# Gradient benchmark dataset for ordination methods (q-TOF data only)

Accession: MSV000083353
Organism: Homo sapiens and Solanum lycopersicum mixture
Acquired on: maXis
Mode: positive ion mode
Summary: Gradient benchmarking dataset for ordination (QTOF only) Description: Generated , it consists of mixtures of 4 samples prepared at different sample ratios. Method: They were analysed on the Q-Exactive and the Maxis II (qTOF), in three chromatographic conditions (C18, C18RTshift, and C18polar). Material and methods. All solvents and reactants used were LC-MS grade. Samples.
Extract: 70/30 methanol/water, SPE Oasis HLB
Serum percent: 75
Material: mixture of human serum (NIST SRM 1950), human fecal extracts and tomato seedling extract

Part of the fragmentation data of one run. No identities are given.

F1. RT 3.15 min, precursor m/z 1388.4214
129.1022; 10 | 138.0564; 14 | 144.0646; 14 | 155.0674; 15 | 167.0341; 11 | 167.0780; 9 |
168.0658; 9 | 173.0794; 8 | 185.1325; 8 | 186.0772; 30 | 197.0444; 10 | 204.0862; 44 |
215.0655; 10 | 235.1127; 8 | 274.0931; 100 | 275.0889; 9 | 276.0955; 8 | 284.1176; 12 |
288.1214; 9 | 292.1050; 37 | 366.1399; 14 | 1366.5540; 8

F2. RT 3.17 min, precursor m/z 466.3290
147.1153; 31 | 158.0803; 36 | 159.1174; 18 | 171.1161; 18 | 173.1342; 17 | 199.1466; 50 |
201.1626; 22 | 209.1341; 26 | 211.1500; 26 | 213.1626; 36 | 215.1812; 18 | 225.1632; 23 |
227.1432; 52 | 227.1804; 38 | 241.1945; 28 | 319.2406; 47 | 320.2462; 16 | 337.2166; 22 |
337.2536; 84 | 338.2529; 24 | 412.2845; 100 | 413.2917; 22

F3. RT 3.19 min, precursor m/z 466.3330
145.1026; 23 | 157.1005; 17 | 158.0792; 32 | 159.1161; 19 | 183.1145; 18 | 185.1305; 19 |
199.1475; 44 | 209.1331; 63 | 211.1507; 26 | 213.1615; 45 | 225.1624; 20 | 227.1443; 82 |
227.1798; 38 | 229.1596; 16 | 241.1586; 16 | 241.1949; 20 | 295.2419; 27 | 319.2429; 76 |
337.2526; 94 | 338.2553; 25 | 412.2850; 100 | 413.2884; 33

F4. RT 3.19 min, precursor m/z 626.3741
304.1871; 2 | 321.2545; 4 | 339.2649; 11 | 393.9744; 2 | 414.3001; 33 | 415.3049; 11 |
432.3125; 4 | 456.9921; 3 | 476.9923; 2 | 477.9924; 3 | 478.9889; 6 | 540.0012; 4 |
541.0098; 13 | 542.0166; 5 | 559.0189; 4 | 622.0339; 5 | 623.0321; 100 | 624.0356; 39

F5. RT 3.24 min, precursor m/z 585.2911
189.1034; 6 | 225.1044; 6 | 227.1241; 6 | 267.1089; 14 | 281.1353; 6 | 282.1111; 17 |
283.1083; 6 | 285.1253; 61 | 286.1330; 13 | 287.1375; 26 | 297.1206; 7 | 299.1389; 100 |
300.1444; 24 | 301.1534; 13 | 412.1818; 5 | 475.9909; 6 | 490.2134; 8 | 508.2238; 9 |
550.2322; 5 | 558.0125; 8 | 568.2374; 27 | 569.2556; 9

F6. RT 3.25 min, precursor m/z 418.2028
98.0968; 5 | 105.0705; 4 | 119.0473; 8 | 130.0659; 31 | 131.0661; 6 | 135.0187; 3 |
145.0938; 4 | 146.1069; 3 | 149.1317; 3 | 157.1018; 3 | 171.1196; 4 | 199.1480; 3 |
226.1628; 2 | 229.1944; 3 | 243.0863; 6 | 244.0965; 100 | 245.0996; 16 | 288.1168; 3 |
289.1301; 60 | 290.1367; 6 | 347.2717; 3 | 416.3358; 3

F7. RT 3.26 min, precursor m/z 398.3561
98.0948; 10 | 115.9596; 10 | 133.9700; 9 | 151.9804; 5 | 331.9615; 6 | 339.2190; 8 |
396.2724; 5 | 396.3268; 100

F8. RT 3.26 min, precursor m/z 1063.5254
133.0502; 5 | 145.0494; 7 | 163.0601; 14 | 203.1460; 3 | 223.0666; 3 | 259.0852; 3 |
295.1051; 10 | 325.1122; 6 | 331.2277; 14 | 332.2379; 4 | 409.2795; 4 | 427.2812; 5 |
428.2905; 3 | 445.2931; 100 | 446.2988; 26 | 447.3015; 5 | 607.3429; 10 | 608.3553; 7

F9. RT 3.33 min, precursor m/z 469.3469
95.0858; 28 | 107.0835; 28 | 119.0858; 48 | 121.0995; 54 | 133.0988; 42 | 145.1002; 47 |
147.1151; 34 | 159.1162; 68 | 161.1330; 32 | 171.1173; 31 | 173.1330; 30 | 175.1478; 49 |
185.1322; 50 | 187.1481; 100 | 189.1620; 37 | 199.1479; 75 | 201.1630; 67 | 203.1425; 34 |
211.1490; 28 | 213.1651; 48 | 217.1593; 27 | 405.3161; 63

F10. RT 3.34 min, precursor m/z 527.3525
85.0284; 61 | 123.0430; 100 | 179.0698; 75 | 213.0991; 60 | 326.1627; 93

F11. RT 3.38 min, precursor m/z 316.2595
85.0285; 100 | 86.0320; 6 | 91.0570; 4 | 98.0593; 6 | 105.0308; 4 | 109.0936; 4 |
115.0731; 4 | 129.0749; 4 | 144.1034; 41 | 145.1030; 4 | 147.1179; 6 | 155.1488; 10 |
217.1265; 4 | 232.9981; 4 | 239.1458; 5 | 257.1027; 4 | 257.1732; 15 | 258.1750; 7

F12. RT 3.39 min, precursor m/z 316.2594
85.0279; 100 | 86.0204; 3 | 86.0328; 5 | 95.0837; 4 | 129.0796; 2 | 137.1331; 3 |
144.1021; 25 | 145.1052; 3 | 155.1403; 4 | 156.1450; 4 | 173.1522; 3 | 174.0906; 3 |
243.1138; 2 | 257.1735; 21
